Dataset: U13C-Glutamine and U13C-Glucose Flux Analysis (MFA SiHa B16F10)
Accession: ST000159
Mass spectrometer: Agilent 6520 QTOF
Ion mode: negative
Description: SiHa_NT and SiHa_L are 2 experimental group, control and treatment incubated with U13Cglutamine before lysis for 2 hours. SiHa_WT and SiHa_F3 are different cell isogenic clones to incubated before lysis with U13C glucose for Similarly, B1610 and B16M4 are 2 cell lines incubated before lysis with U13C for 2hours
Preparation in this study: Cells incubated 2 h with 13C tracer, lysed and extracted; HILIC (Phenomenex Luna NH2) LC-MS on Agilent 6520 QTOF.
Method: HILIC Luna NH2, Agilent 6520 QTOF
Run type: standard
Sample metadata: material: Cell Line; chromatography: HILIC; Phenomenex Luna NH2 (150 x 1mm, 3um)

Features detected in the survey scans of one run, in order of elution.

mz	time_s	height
309.171	854	9.4e2
271.886	855	1.7e3
481.285	855	1.1e3
546.231	856	1.3e3
595.777	856	1.1e3
518.092	856	1.0e3
499.308	857	1.6e3
296.890	858	1.2e3
525.316	858	1.1e3
457.830	858	1.0e3
323.192	858	9.7e2
322.869	859	1.3e3
391.968	859	1.1e3
494.967	859	9.9e2
208.934	860	1.7e3
956.985	860	1.1e3
391.964	861	1.4e3
630.759	861	1.4e3
509.308	861	1.0e3
425.204	861	9.4e2
256.872	861	9.4e2
313.903	862	1.3e3
523.320	862	1.1e3
672.739	862	1.1e3
334.847	863	1.0e3
371.040	863	1.0e3
430.973	863	9.6e2
404.983	864	1.7e3
553.808	864	1.0e3
331.854	864	9.4e2
211.065	864	9.3e2
806.991	866	1.5e3
385.212	866	1.2e3
957.971	867	1.8e3
411.229	868	1.1e3
415.871	868	1.0e3
415.823	868	9.4e2
552.796	873	2.1e3
441.808	873	1.2e3
525.309	873	9.6e2
339.123	874	1.1e3
515.333	875	1.0e3
346.013	875	9.8e2
523.319	877	1.2e3
296.885	878	1.4e3
425.286	878	1.1e3
235.924	878	1.1e3
457.835	879	1.1e3
546.230	880	1.2e3
339.188	880	9.6e2
287.914	880	9.3e2
581.369	882	1.3e3
311.163	882	1.2e3
442.867	882	1.2e3
156.945	882	1.2e3
331.852	882	9.9e2
208.937	883	1.7e3
473.301	883	1.5e3
368.188	883	1.0e3
239.914	884	2.1e3
672.745	884	1.0e3
623.205	885	1.3e3
425.289	885	1.1e3
415.854	885	9.9e2
439.112	886	2.2e3
187.040	886	9.7e2
149.920	887	1.2e3
450.318	887	1.1e3
450.933	888	1.1e3
449.291	889	1.5e3
313.903	889	1.0e3
196.995	889	9.4e2
495.291	890	1.1e3
318.893	890	9.6e2
537.308	890	9.6e2
422.995	890	9.5e2
454.269	891	2.0e3
297.153	891	1.1e3
525.309	891	1.0e3
509.303	891	9.9e2
450.314	892	1.3e3
499.300	893	1.5e3
415.822	893	1.1e3
595.774	894	1.0e3
515.332	894	9.8e2
318.890	894	9.4e2
630.755	896	1.2e3
539.322	896	1.0e3
313.905	897	1.1e3
496.287	898	1.0e3
271.889	899	1.3e3
495.300	899	1.3e3
423.276	899	1.1e3
422.991	900	1.0e3
391.971	900	9.8e2
509.304	901	1.0e3
208.934	902	2.2e3
130.969	902	9.4e2
487.288	903	1.7e3
498.314	904	2.2e3
441.805	904	1.2e3
457.834	904	1.1e3
493.309	904	1.1e3
339.883	904	1.0e3
322.868	904	9.6e2
612.787	905	1.6e3
485.267	905	1.1e3
515.332	905	1.0e3
442.869	905	9.6e2
355.859	906	1.5e3
546.231	906	1.0e3
365.890	906	9.8e2
439.118	907	1.7e3
287.912	907	1.1e3
595.781	907	1.0e3
450.322	907	9.8e2
404.984	908	1.3e3
623.206	908	1.2e3
391.969	908	1.1e3
316.927	909	1.7e3
535.810	911	2.5e3
705.994	911	1.1e3
339.888	911	1.1e3
525.321	911	1.1e3
476.841	912	2.4e3
267.147	912	1.9e3
385.210	912	1.1e3
866.008	913	1.7e3
287.910	915	1.2e3
318.890	915	1.2e3
363.826	916	1.7e3
380.976	916	1.1e3
325.173	916	1.1e3
428.255	917	1.7e3
339.124	917	9.6e2
439.114	918	2.0e3
473.846	918	2.0e3
355.854	918	1.4e3
442.864	918	1.1e3
623.200	918	1.1e3
536.808	919	2.0e3
581.361	920	1.2e3
425.285	920	1.1e3
325.179	921	1.1e3
296.889	922	1.2e3
210.933	922	1.1e3
594.777	923	2.3e3
571.241	923	1.3e3
176.043	924	1.0e3
496.289	925	1.0e3
552.794	926	2.3e3
355.859	926	1.6e3
372.946	926	1.4e3
207.072	927	1.4e3
533.813	928	1.5e3
318.892	929	1.2e3
493.801	929	1.1e3
339.124	931	9.4e2
629.748	933	1.3e3
485.267	933	1.1e3
325.179	933	1.1e3
342.173	933	9.8e2
509.306	933	9.6e2
423.795	934	1.0e3
433.296	934	9.4e2
207.069	935	1.3e3
235.923	935	1.2e3
956.970	935	1.0e3
630.767	936	1.3e3
271.887	936	1.3e3
425.290	936	1.2e3
473.847	938	2.0e3
196.993	938	9.5e2
339.123	938	9.4e2
595.777	940	9.7e2
325.173	941	1.0e3
285.048	942	1.0e3
498.315	943	2.5e3
398.864	943	2.4e3
449.294	943	1.2e3
275.881	945	2.5e3
523.323	945	1.3e3
496.286	945	1.2e3
339.119	945	1.1e3
630.767	946	1.0e3
493.796	946	9.7e2
193.053	948	2.3e3
441.804	948	1.1e3
373.868	950	1.8e3
511.294	951	1.5e3
442.867	951	1.3e3
355.857	951	1.2e3
339.124	951	1.1e3
552.795	952	2.1e3
385.212	952	1.1e3
193.056	954	2.1e3
287.911	954	1.3e3
449.290	954	1.2e3
499.306	955	1.5e3
523.329	955	1.3e3
450.933	956	1.0e3
509.311	956	9.9e2
210.932	957	1.6e3
495.294	957	1.2e3
339.121	958	1.1e3
1040.041	959	1.4e3
630.761	960	1.2e3
539.319	960	9.8e2
313.902	960	9.5e2
380.975	961	1.1e3
455.834	961	9.4e2
193.056	962	2.1e3
523.320	962	1.1e3
325.021	963	9.5e2
425.291	965	1.1e3
496.280	965	9.5e2
525.315	966	1.1e3
297.152	968	9.7e2
511.292	969	1.5e3
957.973	970	1.9e3
450.317	970	1.1e3
956.977	970	1.1e3
457.834	970	9.5e2
193.054	972	2.0e3
515.335	972	1.1e3
533.816	973	1.4e3
302.000	973	9.5e2
287.914	974	1.6e3
552.798	975	1.9e3
276.880	975	1.8e3
487.290	975	1.8e3
473.300	975	1.3e3
257.932	975	9.9e2
130.969	976	1.3e3
207.070	978	1.7e3
395.870	980	2.4e3
365.888	980	1.1e3
433.295	981	9.3e2
295.160	983	1.7e3
480.293	983	1.3e3
806.989	983	1.1e3
705.995	983	9.7e2
442.867	984	1.8e3
957.966	984	1.4e3
423.274	984	1.2e3
425.288	984	1.1e3
313.986	984	9.8e2
256.960	986	2.1e3
540.351	986	1.6e3
630.762	986	1.1e3
485.265	986	1.1e3
485.259	987	1.1e3
342.170	987	1.1e3
398.867	988	2.1e3
496.288	988	1.2e3
457.837	992	1.0e3
318.892	993	1.3e3
612.788	994	1.3e3
483.296	995	1.7e3
473.301	995	1.5e3
539.323	995	1.2e3
374.866	995	1.0e3
346.881	997	1.0e3
313.902	998	1.2e3
207.069	999	1.3e3
968.013	1000	2.3e3
551.774	1000	2.0e3
483.297	1000	1.7e3
957.975	1000	1.6e3
999.931	1000	1.3e3
296.890	1000	1.2e3
705.995	1000	1.0e3
278.930	1001	1.1e3
365.888	1001	9.9e2
210.932	1002	1.4e3
355.855	1002	1.0e3
595.776	1002	1.0e3
210.934	1003	1.2e3
330.999	1004	2.0e3
425.293	1004	1.1e3
293.178	1005	2.0e3
533.812	1005	1.6e3
523.326	1005	1.1e3
372.949	1005	9.9e2
257.073	1007	2.1e3
517.091	1007	1.4e3
381.833	1007	1.2e3
480.287	1008	1.6e3
155.949	1009	1.2e3
420.846	1009	9.5e2
612.782	1010	1.3e3
276.879	1011	2.2e3
551.768	1011	1.8e3
499.300	1011	1.2e3
581.368	1011	1.2e3
536.808	1012	1.8e3
495.295	1012	1.1e3
373.866	1013	1.4e3
313.902	1013	1.1e3
450.318	1013	1.0e3
457.832	1013	1.0e3
596.776	1014	9.9e2
339.889	1014	9.6e2
552.790	1015	1.8e3
287.911	1015	1.6e3
533.813	1015	1.2e3
515.336	1015	9.4e2
313.989	1016	1.1e3
670.701	1016	9.8e2
594.776	1017	2.1e3
239.914	1018	1.4e3
380.974	1018	9.6e2
278.930	1018	9.4e2
256.960	1019	1.9e3
473.846	1019	1.8e3
957.971	1020	1.6e3
408.280	1020	1.3e3
487.286	1020	1.3e3
345.012	1021	1.5e3
523.319	1021	1.2e3
363.822	1022	1.3e3
630.761	1022	9.8e2
271.084	1023	1.9e3
473.297	1023	1.5e3
705.992	1023	1.1e3
628.746	1024	2.1e3
235.923	1024	1.1e3
450.317	1024	9.4e2
499.305	1025	1.4e3
256.961	1027	1.8e3
381.836	1027	1.2e3
581.361	1029	1.0e3
363.826	1029	1.0e3
287.911	1031	1.7e3
612.787	1031	1.2e3
257.072	1032	2.1e3
442.866	1032	1.9e3
299.128	1033	1.0e3
483.295	1034	1.5e3
672.750	1034	9.7e2
366.888	1035	2.5e3
312.984	1035	2.4e3
345.012	1035	1.4e3
239.915	1036	1.8e3
266.149	1036	1.7e3
444.864	1037	1.1e3
454.270	1039	1.6e3
296.887	1041	9.8e2
595.783	1042	9.7e2
496.291	1042	9.4e2
363.826	1043	1.1e3
523.324	1044	1.0e3
454.274	1045	1.4e3
594.782	1046	1.7e3
480.291	1046	1.3e3
450.317	1046	9.4e2
498.313	1047	2.0e3
193.054	1047	1.8e3
705.989	1047	1.2e3
342.170	1047	9.9e2
271.088	1048	1.8e3
442.870	1048	1.4e3
345.015	1048	1.3e3
155.948	1049	1.0e3
428.253	1050	1.4e3
511.294	1050	1.3e3
316.924	1050	9.6e2
130.966	1051	9.4e2
514.339	1052	2.1e3
630.766	1052	1.1e3
456.830	1053	2.2e3
513.307	1053	2.1e3
493.308	1053	9.6e2
473.843	1054	1.6e3
312.985	1055	2.5e3
492.797	1055	2.2e3
366.885	1056	2.4e3
318.890	1056	1.2e3
545.224	1056	1.0e3
268.902	1056	9.4e2
346.879	1057	1.2e3
295.158	1057	1.2e3
156.945	1057	1.1e3
475.842	1059	2.4e3
480.285	1059	1.4e3
271.086	1060	1.9e3
552.795	1060	1.7e3
483.299	1061	1.5e3
287.909	1062	1.7e3
408.282	1062	1.2e3
612.784	1063	1.1e3
266.152	1064	1.3e3
594.780	1065	1.6e3
444.870	1065	1.1e3
492.803	1066	2.2e3
278.930	1066	9.7e2
456.836	1068	2.5e3
533.813	1068	1.1e3
313.903	1068	1.0e3
295.162	1068	9.9e2
